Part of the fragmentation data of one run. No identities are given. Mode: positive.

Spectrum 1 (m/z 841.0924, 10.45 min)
81.0336;59
87.0462;999
88.0504;81
115.0783;86
117.0933;233
145.0884;213
157.1249;87
175.1365;142
200.1242;232
203.1307;429
204.1343;86
226.9563;70
229.1469;170
233.1815;126
258.1687;52
261.1754;109
262.1813;60
319.2158;68
341.1999;103
359.2100;55
362.9437;45
399.2386;48
417.2511;117
475.3007;78
533.3456;75
765.5109;49
841.0966;139

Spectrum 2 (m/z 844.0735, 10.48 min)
81.0330;20
87.0458;204
88.0492;21
117.0917;20
145.0906;21
200.1260;32
203.1323;105
204.1353;13
229.1437;23
233.1778;12
255.1629;16
258.1660;18
261.1743;33
319.2180;15
341.1995;29
359.2042;11
417.2528;14
457.2840;15
475.2897;14
515.3259;13
533.3309;19
591.3849;18
649.4222;12
707.4662;12
821.5773;11
841.0876;30
841.5951;64
842.0988;36
844.0738;999

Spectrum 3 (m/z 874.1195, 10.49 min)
99.0813;22
115.0776;34
117.0934;133
157.1212;80
175.1358;62
186.1284;44
226.9554;64
233.1781;36
244.1722;32
283.2698;23
291.2230;38
309.2840;40
313.2037;33
371.2510;21
389.2583;47
447.2990;80
448.3066;24
505.3398;68
506.3524;27
563.3823;85
564.3845;44
621.4319;69
679.4710;69
680.4854;27
737.5140;39
738.5266;23
795.5538;74
796.5500;23
843.5762;93
844.0734;124
844.5748;68
853.5895;26
854.6053;27
871.6445;24
872.5902;120
874.1198;999

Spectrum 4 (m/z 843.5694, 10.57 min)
87.0461;308
157.1234;30
200.1267;38
203.1327;65
216.9267;41
226.9558;38
229.1493;44
258.1677;28
261.1747;64
319.2191;33
320.2152;22
417.2522;27
475.2993;26
591.3791;29
707.4622;22
814.5460;27
820.5716;31
823.5654;37
841.0941;50
841.2580;51
841.5870;100
841.9590;27
843.5688;999

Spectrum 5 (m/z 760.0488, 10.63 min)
87.0444;140
99.0830;135
157.1248;406
158.9659;121
175.1374;95
177.1207;93
215.1699;120
216.9264;213
226.9554;404
233.1775;124
733.4953;74
756.5057;946
757.0074;999
757.5076;528
758.0093;244

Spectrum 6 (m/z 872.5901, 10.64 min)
81.0335;12
87.0458;213
117.0910;13
145.0878;41
157.1253;11
158.9676;12
175.1359;17
200.1270;63
203.1320;133
226.9560;42
229.1465;36
233.1804;16
255.1620;12
258.1685;16
261.1741;35
287.1876;14
309.2881;17
341.1953;11
362.9301;11
417.2540;18
457.2832;19
475.2963;11
533.3331;10
823.5338;13
850.0999;13
870.1114;48
870.6170;54
872.5907;999

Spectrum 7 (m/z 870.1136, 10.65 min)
81.0330;59
87.0454;999
99.0824;84
117.0938;197
145.0880;132
175.1376;130
200.1256;177
203.1315;410
204.1400;49
226.9550;76
229.1466;120
233.1806;60
258.1682;52
261.1749;119
262.1758;49
283.2699;38
309.2841;76
319.2183;96
341.1998;50
359.2102;36
362.9360;64
417.2524;75
475.2997;37
533.3423;51
573.3731;43
707.4663;57
868.2740;47
870.1104;184

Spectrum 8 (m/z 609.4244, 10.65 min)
87.0459;95
90.9787;54
117.0922;38
175.1396;52
200.9551;59
226.9535;43
283.2864;40
310.3155;41
327.3458;55
380.2534;59
389.2615;81
447.3039;85
496.3401;51
496.8453;50
505.3405;81
609.4233;999

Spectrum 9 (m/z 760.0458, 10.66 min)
99.0805;86
157.1254;356
158.1250;117
175.1341;106
216.9275;322
226.9553;570
235.1617;102
352.9084;167
733.9996;83
756.5104;752
757.0085;999
757.5060;642
758.0094;185

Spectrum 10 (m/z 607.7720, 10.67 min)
80.9469;288
87.0450;917
117.0928;428
158.9661;381
175.1385;460
186.1310;284
200.9565;518
206.8962;277
216.9260;449
313.2044;277
389.2620;923
447.2934;999
468.3259;280
496.3350;298
505.3420;589
563.3883;439
603.4120;431
604.4201;715
605.4144;708

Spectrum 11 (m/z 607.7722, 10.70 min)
90.9778;305
175.1360;237
200.9541;403
216.9262;288
282.2830;519
313.2037;385
331.2166;471
332.2158;261
371.2500;305
380.7498;300
387.2338;225
389.2606;495
409.2722;320
409.7779;359
438.2971;359
447.2990;999
448.3056;335
467.3216;347
505.3428;658
525.3613;267
563.3850;839
564.4000;302
604.4077;560
605.4104;480

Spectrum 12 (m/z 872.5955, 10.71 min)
87.0451;240
99.0830;41
117.0896;25
145.0886;39
157.1265;21
200.1238;61
203.1300;97
204.1316;15
226.9546;64
229.1437;34
233.1763;23
261.1784;37
309.2859;30
319.2185;36
359.2070;18
362.9308;29
417.2546;34
475.3000;15
533.3473;14
591.3771;18
707.4580;25
708.4645;16
765.5143;21
849.5818;16
870.1101;54
870.6265;39
872.5932;999

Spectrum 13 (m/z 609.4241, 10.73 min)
87.0465;70
90.9789;18
117.0927;33
157.1059;21
186.1291;25
200.9566;64
216.9223;18
282.2853;22
313.2027;40
327.3416;23
351.2301;23
380.2547;38
380.7548;31
389.2567;55
409.2703;45
409.7761;25
438.2984;30
438.7972;21
445.2777;20
447.3004;97
448.2972;19
467.3202;38
496.3384;18
505.3387;49
525.3610;18
525.8633;20
563.3909;46
564.3959;20
609.4221;999

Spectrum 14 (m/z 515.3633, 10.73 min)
90.9773;86
158.9633;108
184.8913;57
226.9556;72
262.8729;54
513.3460;46
515.3632;999

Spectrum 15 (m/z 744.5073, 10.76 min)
87.0437;179
99.0825;63
117.0908;100
175.1350;94
200.1229;106
203.1292;150
216.9267;107
226.9566;155
229.1454;81
336.9353;56
380.2525;57
409.2725;72
409.7703;63
417.2535;64
438.2953;92
438.7950;57
447.3021;83
452.2974;58
467.3144;70
496.3424;156
505.3278;81
533.3243;58
545.3768;62
563.3834;83
621.4279;68
679.4705;82
713.9812;57
729.1655;74
737.5273;60
742.5022;137
744.5074;999

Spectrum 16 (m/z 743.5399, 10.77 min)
87.0454;999
99.0812;266
117.0916;730
175.1362;530
186.1273;316
200.1261;350
200.9551;409
203.1306;559
226.9545;290
233.1796;524
261.1738;269
351.2317;345
359.2104;253
380.2483;353
390.2652;298
417.2500;298
438.3029;237
447.2990;498
452.2929;211
475.2939;300
496.3378;332
505.3406;303
533.3352;308
554.3871;414
563.3731;206
621.4351;261
679.4725;337
707.4611;269
741.5065;311
742.0000;617

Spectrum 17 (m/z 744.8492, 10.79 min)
87.0452;178
115.0777;117
117.0942;90
157.1057;60
175.1355;129
203.1327;122
216.9291;88
226.9562;74
233.1758;92
244.1762;67
313.2031;84
380.2472;96
389.2517;62
409.2763;82
438.2971;85
447.3044;67
467.3169;64
468.3179;54
487.3270;57
496.3456;59
496.8316;77
505.3369;112
563.3802;55
583.4031;64
591.3954;66
603.4167;60
621.4297;54
679.4717;60
729.1706;53
737.5179;85
741.5117;63
742.4800;62
743.0070;52
744.8526;999

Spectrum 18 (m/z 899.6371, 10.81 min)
81.0328;60
87.0451;999
99.0831;60
115.0787;68
117.0920;170
139.0749;63
145.0877;78
157.1280;100
175.1370;240
200.1268;151
203.1309;407
204.1322;62
215.1495;67
216.9287;59
226.9556;278
229.1476;108
233.1823;134
261.1732;231
287.1905;61
291.2157;70
309.2859;235
310.2874;72
319.2117;65
341.1969;71
399.2424;65
447.3008;64
505.3429;123
563.3773;98
621.4258;86
795.5638;101
899.6359;380

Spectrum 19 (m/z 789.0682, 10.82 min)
99.0813;82
157.1256;290
215.1717;66
216.9271;120
226.9562;392
352.8980;70
744.8459;68
745.2053;84
756.5043;95
764.1852;93
785.5241;523
786.0304;999
786.5350;450
787.0353;182
787.5449;97

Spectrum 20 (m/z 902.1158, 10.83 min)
87.0454;249
90.9779;19
99.0822;32
117.0893;23
145.0855;27
175.1364;39
200.1259;62
203.1317;116
226.9547;45
229.1451;30
233.1778;18
258.1652;14
261.1731;39
287.1907;23
309.2838;45
319.2108;19
341.2004;14
399.2356;16
417.2474;15
430.9179;14
621.4304;21
649.4203;18
679.4658;20
707.4551;25
737.5159;19
881.5898;15
899.1248;34
899.6360;64
899.9732;53
900.1367;41
900.3038;58
902.1134;999

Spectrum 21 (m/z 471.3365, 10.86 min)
82.9467;43
132.9920;45
471.3337;999

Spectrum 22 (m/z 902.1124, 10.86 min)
81.0322;14
87.0459;238
117.0920;13
135.0023;13
145.0866;33
158.9649;14
175.1359;27
200.1246;68
201.1301;14
203.1313;96
216.9267;18
226.9545;49
258.1684;22
261.1745;61
309.2834;49
319.2139;17
362.9293;15
399.2360;16
417.2529;33
430.9173;21
533.3387;14
649.4218;16
737.5072;14
823.5395;17
899.1302;33
899.5524;15
899.6346;88
899.9678;34
900.1276;43
900.3116;38
902.1149;999

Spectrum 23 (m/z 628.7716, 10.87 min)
90.9772;84
117.0939;89
158.9674;92
218.9230;78
226.9553;183
313.2057;37
371.2489;43
389.2569;63
409.2757;45
447.3042;72
505.3283;36
506.3490;39
553.3972;44
554.8793;36
563.3854;36
625.4138;73
625.9112;48
628.7691;999

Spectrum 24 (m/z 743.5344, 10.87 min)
87.0454;999
117.0916;759
157.1075;459
175.1360;846
186.1268;632
200.1261;795
200.9570;464
203.1323;520
216.9257;438
226.9501;836
261.1722;387
313.2034;443
380.2466;637
389.2538;387
409.2735;795
417.2479;510
438.3015;550
447.3017;443
467.3066;632
496.3361;566
496.8347;525
525.3612;566
583.9133;398
621.4245;622
679.4638;800
729.4967;464
737.5107;826
738.5069;449
741.4969;658
741.9738;627

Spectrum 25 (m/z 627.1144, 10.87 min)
90.9748;155
158.9667;999
216.9259;630
226.9559;853
284.8192;152
380.2457;225
389.2527;337
409.2742;310
438.2824;213
438.7935;225
447.3005;268
505.3434;230
563.3483;187
563.3835;153
564.3929;155
621.4283;440
624.0451;226
625.3142;180
625.4365;208

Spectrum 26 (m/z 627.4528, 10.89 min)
90.9773;339
99.0799;173
117.0922;237
158.9665;358
175.1372;173
216.9260;746
218.9218;266
226.9548;999
233.1757;195
313.1986;198
351.2321;187
354.9008;139
381.2549;202
389.2567;360
409.2732;358
410.2820;144
429.2873;151
438.3002;207
439.2963;149
447.3063;380
448.3059;273
467.3160;219
505.3467;183
545.3729;136
563.3848;344
621.4368;254
622.4304;151
624.0404;180
625.3720;180
625.9133;204

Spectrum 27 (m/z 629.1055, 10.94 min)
81.0318;23
117.0930;39
158.9684;37
175.1364;31
186.1267;23
218.9257;16
226.9548;63
233.1789;19
244.1679;14
313.2003;17
322.2111;18
331.2167;25
351.2339;26
371.2504;17
380.2471;30
389.2578;70
409.2746;50
409.7770;24
438.2924;31
447.2990;82
467.3159;21
467.8189;28
496.3288;17
505.3399;65
525.3572;16
563.3840;58
621.4253;40
622.4218;17
625.9169;37
626.9213;16
629.1042;999

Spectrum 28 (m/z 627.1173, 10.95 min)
90.9765;146
117.0922;302
157.1191;179
158.9661;373
175.1365;219
186.1296;187
216.9258;555
218.9230;134
226.9545;999
313.2004;385
331.2146;278
351.2367;171
371.2359;160
380.2515;425
389.2554;372
409.2762;226
409.7775;325
438.2924;304
438.7948;273
447.2967;540
448.3055;169
466.8024;139
467.3137;657
467.8166;202
487.3248;152
496.8375;151
505.3378;255
563.3877;332
621.4248;505
622.4264;143
624.0381;174
625.3123;155
625.4081;178

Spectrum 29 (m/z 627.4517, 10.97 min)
117.0939;517
157.1226;173
158.9675;629
175.1359;226
186.1293;329
216.9271;401
226.9551;999
331.2135;238
351.2332;283
371.2487;174
380.2522;151
389.2537;529
390.2671;190
409.2772;291
409.7760;209
438.2939;353
447.2969;439
448.3017;271
467.3129;294
467.8182;234
496.3356;265
496.8420;252
505.3411;939
506.3439;190
525.3641;185
525.8615;239
554.3774;145
563.3856;516
621.4247;427
622.4274;321
623.4271;153

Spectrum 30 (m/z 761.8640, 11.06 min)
81.0309;148
87.0444;870
117.0917;424
145.0895;162
157.1235;172
158.9671;262
203.1266;240
216.9246;327
218.9206;285
226.9556;999
229.1445;215
233.1758;189
319.2030;193
417.2511;182
481.8255;160
510.3327;162
568.3746;170
744.8566;151
748.1827;132
758.8323;132
759.1649;174

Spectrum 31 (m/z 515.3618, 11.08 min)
107.9666;58
158.9661;206
175.0350;90
176.0320;49
184.8932;68
226.9548;70
515.3589;999

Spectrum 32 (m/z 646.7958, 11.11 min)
90.9787;463
117.0901;563
158.9672;686
164.9237;736
186.1274;339
216.9240;332
218.9225;301
226.9556;625
322.2049;501
342.2316;401
351.2259;366
380.2441;328
438.2942;405
438.7771;320
447.3044;413
467.8174;320
496.3354;386
505.3295;390
525.3524;524
563.3832;471
621.4245;999
622.4290;316
632.4302;359

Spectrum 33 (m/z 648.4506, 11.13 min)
87.0457;33
99.0803;40
117.0937;36
158.9670;89
164.9234;54
175.1366;34
215.1463;33
216.9275;47
226.9534;110
232.9145;31
242.9271;33
313.2058;45
331.2193;35
380.2467;55
389.2538;69
409.2707;32
409.7717;34
429.2915;35
438.7941;45
445.2770;36
447.2949;63
467.8157;60
496.3302;42
496.8315;38
505.3423;46
563.3837;74
621.4269;64
623.4288;39
628.7630;35
646.4413;129
646.9341;174
648.4485;999

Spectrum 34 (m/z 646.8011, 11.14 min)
115.0765;366
117.0919;386
157.1255;509
158.9653;311
175.1338;344
186.1246;382
215.1536;246
216.9254;350
218.9251;298
226.9514;396
232.9146;276
244.1726;272
313.2059;405
371.2448;285
380.2507;649
389.2603;428
409.2697;613
438.8000;318
447.2889;282
467.8152;328
487.3281;318
505.3373;999
525.3591;619
563.3870;574
611.8837;263
621.4187;580
644.7085;269

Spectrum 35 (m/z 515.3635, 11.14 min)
90.9786;91
106.9540;48
107.9691;64
158.9666;108
175.0360;84
176.0708;58
226.9582;123
515.3599;999

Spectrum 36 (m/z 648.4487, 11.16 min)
87.0464;30
90.9760;15
117.0929;51
158.9665;28
175.1357;28
186.1266;24
226.9539;50
233.1757;17
313.2011;38
342.2231;19
371.2432;16
380.2508;35
380.7454;23
389.2578;46
409.2675;29
409.7733;26
429.2848;14
438.2931;52
447.2966;69
448.2959;23
467.3183;41
467.8081;15
496.3417;30
496.8350;28
503.3200;21
505.3438;38
554.3821;16
563.3818;44
564.3853;22
621.4285;26
622.4262;25
628.7669;28
646.4358;86
646.9330;56
648.4488;999

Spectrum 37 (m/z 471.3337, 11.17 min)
158.9666;48
471.3333;999

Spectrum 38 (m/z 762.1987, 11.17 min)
79.0619;112
87.0450;999
90.9778;117
99.0813;161
115.0756;165
117.0904;182
157.1242;212
158.9646;215
175.1348;144
186.1284;132
200.1241;350
203.1282;219
216.9232;473
226.9541;973
229.1459;126
233.1766;142
258.1700;108
261.1700;248
319.2182;176
352.8963;239
414.7710;125
417.2490;223
475.2913;132
515.3239;204
707.4598;162
748.5237;305
748.8484;189
758.8201;107
759.1718;185

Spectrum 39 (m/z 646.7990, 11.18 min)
81.0322;249
87.0443;435
117.0919;674
158.9689;311
175.1349;636
226.9543;226
233.1783;423
313.2028;272
371.2466;385
380.2539;475
389.2544;816
390.2579;321
409.2662;483
409.7744;218
438.2946;520
438.7933;259
447.3014;999
448.3014;255
467.3148;723
467.8152;330
496.3379;643
496.8398;263
505.3402;734
506.3505;261
525.3647;236
525.8538;242
563.3862;502
603.4122;222
621.4256;759
622.4288;278

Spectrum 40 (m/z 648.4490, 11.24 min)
87.0462;17
117.0924;45
157.1065;16
175.1349;29
186.1268;19
226.9527;25
313.2036;39
331.2112;18
371.2422;25
380.2480;34
380.7572;18
389.2554;54
400.2640;19
409.2733;53
409.7763;26
429.2849;17
438.2949;55
438.7950;34
447.2974;56
448.2964;24
467.3163;31
467.8092;22
496.3304;22
496.8369;24
505.3364;65
525.8586;18
554.3730;16
563.3787;52
564.3833;21
621.4282;44
622.4324;20
632.0924;19
646.4342;28
646.9407;27
648.4476;999

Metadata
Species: Mus musculus
Mass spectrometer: maXis
Study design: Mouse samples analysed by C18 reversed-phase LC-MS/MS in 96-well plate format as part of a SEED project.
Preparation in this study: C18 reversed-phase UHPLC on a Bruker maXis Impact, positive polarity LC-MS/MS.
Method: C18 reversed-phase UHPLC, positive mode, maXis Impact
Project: SEED - select analysis files
